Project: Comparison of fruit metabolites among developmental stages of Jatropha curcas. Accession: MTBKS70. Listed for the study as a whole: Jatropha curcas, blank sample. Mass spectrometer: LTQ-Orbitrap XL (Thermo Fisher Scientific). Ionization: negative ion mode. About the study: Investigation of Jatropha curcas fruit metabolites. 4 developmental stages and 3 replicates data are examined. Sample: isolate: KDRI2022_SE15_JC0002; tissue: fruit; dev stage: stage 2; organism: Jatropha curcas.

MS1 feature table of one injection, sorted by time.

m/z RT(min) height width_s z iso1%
545.186 22.92 1.2e6 9 1 21
321.097 22.95 5.4e6 9 1 15
300.998 23.07 1.7e7 15 1 14
603.003 23.07 1.6e7 10 1 30
179.056 23.12 5.4e6 18 - -
565.191 23.15 1.5e6 8 1 28
735.118 23.15 1.1e6 12 1 39
433.113 23.18 1.0e7 12 1 23
449.107 23.21 7.0e6 10 1 21
495.113 23.21 5.0e6 10 1 20
623.160 23.21 2.3e6 10 1 33
751.113 23.21 1.3e6 10 1 36
577.154 23.21 1.2e6 7 1 26
475.217 23.26 2.5e6 8 1 20
545.128 23.32 1.8e6 9 1 22
983.098 23.38 1.6e6 14 1 44
1161.087 23.40 1.3e6 12 1 52
179.056 23.52 5.9e6 30 - -
161.045 23.70 2.5e6 32 - -
417.212 23.79 1.7e6 9 1 19
183.030 23.82 1.1e6 7 - -
455.212 23.87 3.1e6 9 1 18
921.098 23.99 6.0e6 12 1 43
183.030 24.02 1.2e6 12 - -
415.102 24.05 2.8e6 9 1 17
455.212 24.08 3.9e6 9 1 17
183.030 24.20 2.6e6 14 1 7
335.040 24.23 6.8e6 16 1 15
979.067 24.26 2.2e6 11 1 44
179.056 24.32 5.9e6 14 - -
348.101 24.35 7.0e6 467 - -
218.962 24.35 7.0e6 879 - -
220.959 24.35 4.4e6 879 1 8
405.176 24.35 2.0e6 11 1 15
697.210 24.35 1.5e6 401 1 31
568.070 24.35 1.4e6 400 - -
162.953 24.35 1.4e6 102 - -
394.107 24.35 1.3e6 400 1 16
161.045 24.38 2.5e6 34 - -
755.108 24.49 1.8e6 9 1 36
